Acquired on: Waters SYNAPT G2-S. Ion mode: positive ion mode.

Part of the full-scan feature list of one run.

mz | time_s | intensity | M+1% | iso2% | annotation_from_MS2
437.2348 | 138 | 9.9e4 | - | - |
215.1255 | 138 | 4.4e3 | - | - |
525.2865 | 147 | 3.7e4 | 25 | - |
503.3049 | 147 | 4.2e3 | - | - |
428.1884 | 150 | 4.2e3 | - | - |
227.0895 | 150 | 2.9e3 | - | - |
209.0785 | 155 | 1.9e4 | 8 | - |
525.2864 | 166 | 5.7e4 | - | - |
569.3126 | 178 | 2.5e4 | - | - |
239.0891 | 191 | 2.9e3 | 17 | - |
241.1052 | 206 | 1.9e4 | - | - |
229.1411 | 214 | 2.7e3 | - | - |
185.1151 | 247 | 4.7e3 | - | - |
137.9878 | 250 | 8.1e3 | - | - |
190.9334 | 250 | 7.5e3 | - | - |
179.0640 | 259 | 1.4e5 | 10 | - |
313.1617 | 262 | 3.1e3 | - | - |
198.0340 | 267 | 1.1e4 | - | - |
155.9874 | 267 | 4.3e3 | - | - |
140.0684 | 267 | 2.8e3 | 10 | - |
255.1203 | 275 | 2.6e4 | 13 | - |
215.1273 | 275 | 3.2e3 | - | - |
245.8945 | 303 | 3.2e3 | - | - |
151.9225 | 306 | 2.7e3 | - | - |
233.1149 | 311 | 3.2e3 | 17 | - |
152.0167 | 315 | 1.7e4 | - | - |
195.9123 | 326 | 7.9e3 | - | - |
218.9282 | 326 | 2.8e3 | 14 | 10 |
268.9105 | 331 | 7.1e3 | - | - |
755.3691 | 331 | 5.4e3 | - | - |
233.0787 | 331 | 4.4e3 | - | - |
755.1184 | 331 | 3.7e3 | 99 | - |
208.9440 | 334 | 3.1e3 | - | - |
714.8660 | 351 | 2.8e3 | 104 | - |
748.3720 | 362 | 6.5e3 | - | - |
748.2495 | 362 | 5.5e3 | 95 | - |
810.6696 | 371 | 5.0e3 | 45 | 63 |
847.6927 | 374 | 8.8e3 | - | - |
849.1974 | 374 | 8.3e3 | - | - |
849.8265 | 374 | 8.2e3 | - | - |
813.0990 | 374 | 8.2e3 | - | - |
847.7395 | 374 | 7.4e3 | - | - |
813.4893 | 374 | 7.3e3 | - | - |
849.7341 | 374 | 6.9e3 | - | - |
848.5593 | 374 | 6.8e3 | - | - |
814.4510 | 374 | 6.8e3 | - | - |
847.6454 | 374 | 6.7e3 | - | - |
846.8767 | 374 | 6.5e3 | - | - |
847.8784 | 374 | 6.4e3 | 103 | - |
813.6207 | 374 | 6.4e3 | - | - |
847.7849 | 374 | 6.3e3 | - | - |
849.2827 | 374 | 6.1e3 | 92 | - |
812.1808 | 374 | 5.6e3 | - | - |
846.9179 | 374 | 5.4e3 | - | - |
812.0977 | 374 | 5.2e3 | - | - |
811.9313 | 374 | 4.9e3 | - | - |
778.3861 | 374 | 4.9e3 | - | - |
779.5913 | 374 | 4.9e3 | - | - |
848.1114 | 374 | 4.7e3 | - | - |
812.8770 | 374 | 4.7e3 | - | - |
813.9731 | 374 | 4.3e3 | - | - |
848.7776 | 374 | 4.3e3 | 99 | - |
809.9662 | 374 | 4.3e3 | - | - |
811.6247 | 374 | 4.1e3 | - | - |
813.5413 | 374 | 4.1e3 | - | - |
846.6970 | 374 | 4.0e3 | - | - |
811.0664 | 374 | 3.6e3 | - | - |
847.1451 | 374 | 3.3e3 | - | - |
777.0965 | 374 | 3.3e3 | - | - |
849.6004 | 374 | 3.1e3 | - | - |
811.6069 | 374 | 3.0e3 | - | - |
847.2520 | 374 | 2.7e3 | - | - |
269.1357 | 379 | 1.7e5 | - | - |
229.1433 | 379 | 4.8e4 | - | - |
849.0572 | 379 | 3.5e3 | - | - |
849.6447 | 379 | 3.1e3 | - | - |
828.5490 | 388 | 3.6e3 | 53 | - |
291.1570 | 408 | 8.0e3 | - | - |
213.1463 | 420 | 5.1e3 | - | - |
355.2633 | 425 | 4.2e4 | - | - |
373.2736 | 425 | 1.7e4 | - | - |
171.1018 | 425 | 2.8e3 | - | - |
261.1097 | 429 | 1.9e4 | - | - |
521.3101 | 429 | 5.7e3 | - | - |
565.3354 | 429 | 3.6e3 | - | - |
638.3817 | 437 | 3.0e3 | - | - |
250.1780 | 441 | 2.3e4 | - | - |
371.2584 | 441 | 4.4e3 | - | - |
288.2900 | 445 | 7.7e5 | 16 | - |
304.2845 | 449 | 4.2e4 | - | - |
535.3245 | 449 | 1.2e4 | 15 | - |
513.3125 | 449 | 1.0e4 | 52 | - |
557.3385 | 449 | 9.1e3 | - | - |
491.7999 | 449 | 5.9e3 | - | - |
302.2687 | 449 | 4.9e3 | - | - |
355.2625 | 454 | 8.1e5 | - | - |
373.2732 | 454 | 1.8e5 | - | - |
167.9935 | 454 | 2.7e4 | - | - |
145.1012 | 454 | 4.3e3 | - | - |
426.3190 | 454 | 4.0e3 | - | - |
835.6041 | 454 | 3.3e3 | - | - |
608.3713 | 458 | 1.0e4 | - | - |
564.3452 | 458 | 8.9e3 | - | - |
286.2737 | 461 | 6.0e3 | - | - |
100.9570 | 461 | 3.6e3 | - | - |
139.9881 | 466 | 6.6e3 | - | - |
275.1620 | 466 | 3.2e3 | - | - |
115.9644 | 466 | 3.2e3 | - | - |
469.2859 | 470 | 9.6e3 | - | - |
447.2707 | 470 | 9.2e3 | 42 | - |
513.3118 | 470 | 7.6e3 | - | - |
535.8276 | 470 | 3.6e3 | - | - |
316.3209 | 475 | 1.5e5 | - | - | C19H42NO2+
630.3846 | 475 | 8.9e3 | 76 | - |
608.8729 | 475 | 8.6e3 | 53 | - |
827.5292 | 475 | 4.4e3 | - | - |
583.8806 | 475 | 3.1e3 | - | - |
605.8939 | 475 | 2.8e3 | - | - |
542.3331 | 478 | 2.7e4 | 58 | - |
564.3455 | 478 | 2.0e4 | 63 | - |
586.3587 | 478 | 1.6e4 | 57 | - |
491.6281 | 478 | 4.6e3 | - | - |
550.3274 | 478 | 4.5e3 | - | - |
539.8563 | 478 | 4.1e3 | - | - |
561.8690 | 478 | 3.8e3 | 76 | - |
747.4586 | 478 | 3.5e3 | - | - |
520.9773 | 478 | 3.5e3 | - | - |
572.3354 | 478 | 3.4e3 | - | - |
570.3446 | 478 | 3.1e3 | - | - |
531.3415 | 478 | 2.9e3 | - | - |
637.3923 | 483 | 3.5e4 | 63 | - |
476.2944 | 483 | 3.4e4 | 48 | - |
498.3070 | 483 | 3.1e4 | 50 | - |
520.3196 | 483 | 2.7e4 | 55 | - |
659.4055 | 483 | 2.3e4 | 70 | - |
681.9200 | 483 | 9.7e3 | - | - |
634.9142 | 483 | 8.7e3 | 67 | - |
703.4315 | 483 | 8.3e3 | 63 | - |
461.9428 | 483 | 7.3e3 | - | - |
656.9284 | 483 | 7.1e3 | - | - |
506.2962 | 483 | 5.8e3 | - | - |
476.6178 | 483 | 5.3e3 | 76 | - |
678.9417 | 483 | 4.6e3 | - | - |
648.4150 | 483 | 4.1e3 | - | - |
509.3271 | 483 | 3.1e3 | - | - |
593.3664 | 487 | 5.8e4 | 54 | - |
615.3801 | 487 | 3.8e4 | 67 | - |
454.2813 | 487 | 3.1e4 | - | - |
510.6380 | 487 | 1.3e4 | 84 | - |
579.3453 | 487 | 1.2e4 | - | - |
590.8897 | 487 | 1.2e4 | - | - |
525.3155 | 487 | 1.1e4 | 87 | - |
612.9021 | 487 | 9.9e3 | - | - |
539.9907 | 487 | 9.4e3 | 74 | - |
582.3757 | 487 | 8.3e3 | - | - |
601.3565 | 487 | 8.2e3 | 58 | - |
554.6637 | 487 | 7.4e3 | 76 | - |
776.4779 | 487 | 6.8e3 | - | - |
604.3889 | 487 | 5.4e3 | - | - |
623.8704 | 487 | 4.3e3 | - | - |
798.4933 | 487 | 3.8e3 | - | - |
792.5583 | 487 | 3.4e3 | - | - |
527.3278 | 490 | 7.8e4 | 54 | - |
549.3401 | 490 | 7.6e4 | 53 | - |
571.3542 | 490 | 6.0e4 | 59 | - |
688.4270 | 490 | 4.0e4 | 67 | - |
710.4400 | 490 | 2.7e4 | 72 | - |
466.6142 | 490 | 2.0e4 | - | - |
481.2892 | 490 | 1.9e4 | 74 | - |
410.2554 | 490 | 1.8e4 | 40 | - |
797.5206 | 490 | 1.6e4 | - | - |
495.9649 | 490 | 1.5e4 | 82 | - |
685.9491 | 490 | 1.1e4 | 77 | - |
732.9546 | 490 | 1.1e4 | 53 | - |
574.0131 | 490 | 1.0e4 | 104 | - |
588.6859 | 490 | 8.6e3 | 85 | - |
538.3483 | 490 | 7.1e3 | - | - |
707.9629 | 490 | 7.0e3 | 87 | - |
603.3635 | 490 | 6.9e3 | 82 | - |
557.8308 | 490 | 5.0e3 | - | - |
729.9735 | 490 | 4.3e3 | - | - |
721.4617 | 490 | 3.8e3 | - | - |
740.4439 | 490 | 3.1e3 | - | - |
622.3872 | 495 | 1.0e5 | 64 | - |
483.3019 | 495 | 7.7e4 | 50 | - |
644.4005 | 495 | 7.6e4 | 67 | - |
505.3127 | 495 | 6.6e4 | 53 | - |
666.4140 | 495 | 4.4e4 | 66 | - |
529.9870 | 495 | 2.7e4 | 72 | - |
641.9229 | 495 | 2.1e4 | 62 | - |
544.6629 | 495 | 1.8e4 | 85 | - |
783.4861 | 495 | 1.7e4 | - | - |
652.3900 | 495 | 1.6e4 | - | - |
559.3356 | 495 | 1.3e4 | 84 | - |
663.9366 | 495 | 1.2e4 | - | - |
633.4094 | 495 | 1.2e4 | - | - |
451.9392 | 495 | 1.1e4 | 77 | - |
674.4020 | 495 | 8.4e3 | 63 | - |
655.4222 | 495 | 8.4e3 | 114 | - |
622.7098 | 495 | 8.1e3 | 85 | - |
805.9993 | 495 | 7.1e3 | - | - |
628.0384 | 495 | 2.7e3 | 148 | - |
578.3617 | 499 | 1.3e5 | 61 | - |
600.3746 | 499 | 1.0e5 | 66 | - |
717.4478 | 499 | 5.5e4 | 71 | - |
739.4608 | 499 | 3.8e4 | 68 | - |
485.9615 | 499 | 3.5e4 | 70 | - |
500.6364 | 499 | 3.2e4 | 78 | - |
608.3656 | 499 | 2.6e4 | - | - |
515.3121 | 499 | 2.6e4 | 81 | - |
575.8838 | 499 | 2.5e4 | 69 | - |
761.4739 | 499 | 2.3e4 | 78 | - |
578.6846 | 499 | 1.9e4 | 94 | - |
714.9682 | 499 | 1.8e4 | - | - |
567.3680 | 499 | 1.4e4 | - | - |
589.3831 | 499 | 1.3e4 | - | - |
725.4381 | 499 | 1.3e4 | - | - |
593.6927 | 499 | 1.2e4 | 59 | - |
608.0338 | 499 | 1.1e4 | - | - |
491.2879 | 499 | 1.1e4 | - | - |
606.3808 | 499 | 6.9e3 | - | - |
565.3371 | 499 | 6.1e3 | - | - |
591.7083 | 499 | 5.6e3 | - | - |
637.7178 | 499 | 5.0e3 | - | - |
727.4424 | 499 | 4.8e3 | - | - |
584.0138 | 499 | 4.5e3 | 138 | - |
577.3608 | 499 | 4.1e3 | - | - |
771.4694 | 499 | 3.4e3 | - | - |
274.1758 | 499 | 3.3e3 | - | - |
124.9647 | 499 | 2.8e3 | - | - |
534.3360 | 504 | 1.4e5 | - | - |
556.3489 | 504 | 1.1e5 | 56 | - |
673.4218 | 504 | 9.9e4 | 72 | - |
695.4342 | 504 | 5.8e4 | 73 | - |
534.6595 | 504 | 3.5e4 | 87 | - |
670.9434 | 504 | 2.9e4 | 74 | - |
790.4938 | 504 | 2.9e4 | 75 | - |
549.6693 | 504 | 2.7e4 | - | - |
471.2865 | 504 | 2.6e4 | - | - |
640.4158 | 504 | 2.1e4 | - | - |
564.0099 | 504 | 2.0e4 | 163 | - |
681.4105 | 504 | 1.9e4 | - | - |
692.9561 | 504 | 1.7e4 | - | - |
662.4315 | 504 | 1.7e4 | - | - |
627.3833 | 504 | 1.4e4 | 27 | - |
684.4412 | 504 | 1.1e4 | - | - |
642.0568 | 504 | 1.0e4 | - | - |
660.4033 | 504 | 1.0e4 | - | - |
516.3059 | 504 | 1.0e4 | - | - |
834.5181 | 504 | 9.8e3 | 74 | - |
671.4097 | 504 | 5.1e3 | - | - |
657.0669 | 504 | 5.1e3 | - | - |
629.3960 | 508 | 1.6e5 | 64 | - |
607.3830 | 508 | 1.6e5 | 63 | - |
651.4086 | 508 | 1.3e5 | 66 | - |
512.3230 | 508 | 1.1e5 | - | - |
490.3102 | 508 | 9.0e4 | 50 | - |
746.4695 | 508 | 5.9e4 | 76 | - |
768.4829 | 508 | 3.9e4 | 77 | - |
626.9178 | 508 | 3.7e4 | 66 | - |
519.9840 | 508 | 3.6e4 | 117 | - |
648.9305 | 508 | 3.5e4 | - | - |
505.6439 | 508 | 3.4e4 | - | - |
598.0328 | 508 | 2.4e4 | 78 | - |
583.3580 | 508 | 2.3e4 | 98 | - |
605.4060 | 508 | 2.3e4 | - | - |
743.9909 | 508 | 1.9e4 | - | - |
612.7069 | 508 | 1.6e4 | 89 | - |
766.0038 | 508 | 1.3e4 | 83 | - |
735.4781 | 508 | 1.2e4 | - | - |
754.9629 | 508 | 9.8e3 | 101 | - |
776.9755 | 508 | 7.1e3 | - | - |
653.4087 | 508 | 6.5e3 | - | - |
550.3346 | 508 | 6.2e3 | - | - |
639.3928 | 508 | 5.9e3 | - | - |
683.4180 | 508 | 5.8e3 | - | - |
676.4143 | 508 | 5.2e3 | - | - |
303.1966 | 508 | 4.0e3 | - | - |
208.1369 | 508 | 3.1e3 | - | - |
568.3385 | 513 | 9.9e5 | - | - | LPC 22:6, C30H50NO7P [M+H]+
585.3699 | 513 | 1.7e5 | 61 | - |
702.4430 | 513 | 1.1e5 | 71 | - |
724.4561 | 513 | 6.2e4 | 82 | - |
699.9644 | 513 | 3.8e4 | 76 | - |
582.8916 | 513 | 3.7e4 | - | - |
554.0069 | 513 | 3.4e4 | 87 | - |
490.6337 | 513 | 3.0e4 | 74 | - |
476.2921 | 513 | 2.9e4 | - | - |
568.6815 | 513 | 2.9e4 | 90 | - |
819.5159 | 513 | 2.6e4 | - | - |
615.3702 | 513 | 2.3e4 | - | - |
721.9778 | 513 | 2.3e4 | - | - |
691.4506 | 513 | 2.0e4 | - | - |
841.5275 | 513 | 1.7e4 | 75 | - |
632.0546 | 513 | 1.5e4 | 94 | - |
732.4455 | 513 | 1.5e4 | - | - |
594.3580 | 513 | 9.0e3 | - | - |
827.5085 | 513 | 8.6e3 | - | - |
646.7291 | 513 | 8.5e3 | 121 | - |
567.0304 | 513 | 8.3e3 | - | - |
661.4058 | 513 | 7.9e3 | - | - |
843.5265 | 513 | 6.3e3 | - | - |
785.4861 | 513 | 6.2e3 | - | - |
609.3819 | 513 | 5.9e3 | - | - |
829.5115 | 513 | 5.4e3 | - | - |
719.4751 | 513 | 3.8e3 | - | - |
658.4168 | 517 | 1.6e5 | 71 | - |
563.3566 | 517 | 1.6e5 | - | - |
680.4299 | 517 | 1.3e5 | 69 | - |
541.3440 | 517 | 1.3e5 | 57 | - |
775.4901 | 517 | 5.4e4 | 80 | - |
655.9389 | 517 | 4.7e4 | 67 | - |
797.5032 | 517 | 3.8e4 | 77 | - |
677.9516 | 517 | 3.8e4 | 79 | - |
524.6562 | 517 | 3.2e4 | 80 | - |
539.3312 | 517 | 3.0e4 | 83 | - |
647.4259 | 517 | 2.6e4 | - | - |
602.7040 | 517 | 2.1e4 | 96 | - |
617.3803 | 517 | 1.8e4 | 26 | - |
773.0118 | 517 | 1.7e4 | - | - |
667.4070 | 517 | 1.5e4 | - | - |
689.4199 | 517 | 1.1e4 | - | - |
537.6790 | 517 | 7.4e3 | - | - |
615.7267 | 517 | 6.4e3 | - | - |
189.1487 | 517 | 5.1e3 | - | - |
310.2045 | 517 | 4.1e3 | - | - |
235.1540 | 517 | 4.1e3 | - | - |
237.1583 | 517 | 4.0e3 | - | - |
621.3840 | 517 | 3.7e3 | - | - |
332.2177 | 517 | 2.9e3 | - | - |
636.4038 | 520 | 1.9e5 | 32 | - |
614.3905 | 520 | 1.9e5 | 61 | - |
519.3273 | 520 | 1.4e5 | - | - |
731.4636 | 520 | 9.4e4 | 76 | - |
753.4770 | 520 | 6.9e4 | - | - |
611.9126 | 520 | 4.1e4 | - | - |
573.3534 | 520 | 4.0e4 | 80 | - |
588.0296 | 520 | 3.1e4 | 87 | - |
634.4268 | 520 | 3.1e4 | - | - |
728.9850 | 520 | 3.1e4 | 76 | - |
603.3989 | 520 | 2.5e4 | - | - |
739.4514 | 520 | 2.1e4 | - | - |
651.7357 | 520 | 1.2e4 | 67 | - |
666.0774 | 520 | 8.9e3 | - | - |
145.1226 | 520 | 8.6e3 | - | - |
664.4220 | 520 | 8.6e3 | - | - |
203.1642 | 520 | 6.8e3 | - | - |
259.1704 | 520 | 5.0e3 | - | - |
281.1837 | 520 | 4.5e3 | - | - |
249.1696 | 520 | 3.9e3 | - | - |
215.1443 | 520 | 3.4e3 | - | - |
592.3775 | 525 | 1.7e5 | 59 | - |
687.4375 | 525 | 1.5e5 | 72 | - |
709.4505 | 525 | 1.1e5 | - | - |
184.0735 | 525 | 7.9e4 | - | - |
589.8994 | 525 | 4.1e4 | - | - |
622.3810 | 525 | 3.9e4 | 36 | - |
544.0033 | 525 | 3.9e4 | - | - |
805.0121 | 525 | 3.3e4 | - | - |
826.5236 | 525 | 2.5e4 | 79 | - |
676.4464 | 525 | 2.3e4 | - | - |
581.3845 | 525 | 2.1e4 | - | - |
622.0512 | 525 | 1.9e4 | - | - |
696.4262 | 525 | 1.4e4 | 55 | - |
620.3988 | 525 | 1.3e4 | - | - |
636.7260 | 525 | 1.3e4 | - | - |
579.3524 | 525 | 1.1e4 | - | - |
718.4405 | 525 | 1.1e4 | 38 | - |
824.0458 | 525 | 9.1e3 | - | - |
605.7229 | 525 | 8.5e3 | - | - |
191.1279 | 525 | 5.8e3 | - | - |
791.5361 | 525 | 5.7e3 | - | - |
147.1017 | 525 | 5.7e3 | - | - |
288.1916 | 525 | 4.8e3 | - | - |
131.1068 | 525 | 4.8e3 | - | - |
777.5214 | 525 | 4.4e3 | - | - |
205.1435 | 525 | 3.9e3 | - | - |
665.4243 | 529 | 1.8e5 | - | - |
548.3514 | 529 | 1.3e5 | - | - |
760.4843 | 529 | 6.9e4 | 84 | - |
662.9456 | 529 | 5.1e4 | 74 | - |
782.4981 | 529 | 5.0e4 | 47 | - |
547.3564 | 529 | 3.7e4 | - | - |
592.7009 | 529 | 3.0e4 | - | - |
758.0056 | 529 | 2.3e4 | 83 | - |
674.4130 | 529 | 1.5e4 | - | - |
159.1383 | 529 | 1.1e4 | - | - |
656.0743 | 529 | 1.1e4 | 113 | - |
576.3732 | 529 | 1.1e4 | - | - |
667.4227 | 529 | 9.7e3 | 59 | - |
670.7490 | 529 | 8.2e3 | - | - |
266.1785 | 529 | 3.7e3 | - | - |
496.3393 | 534 | 4.9e6 | - | - | LPC 16:0, C24H50NO7P [M+H]+
518.3207 | 534 | 5.9e5 | - | - |
643.4113 | 534 | 1.3e5 | 68 | - |
478.3282 | 534 | 1.2e5 | - | - |
738.4716 | 534 | 7.2e4 | 40 | - |
526.3382 | 534 | 5.5e4 | 53 | - |
104.1073 | 534 | 4.8e4 | - | - |
618.9202 | 534 | 3.7e4 | 66 | - |
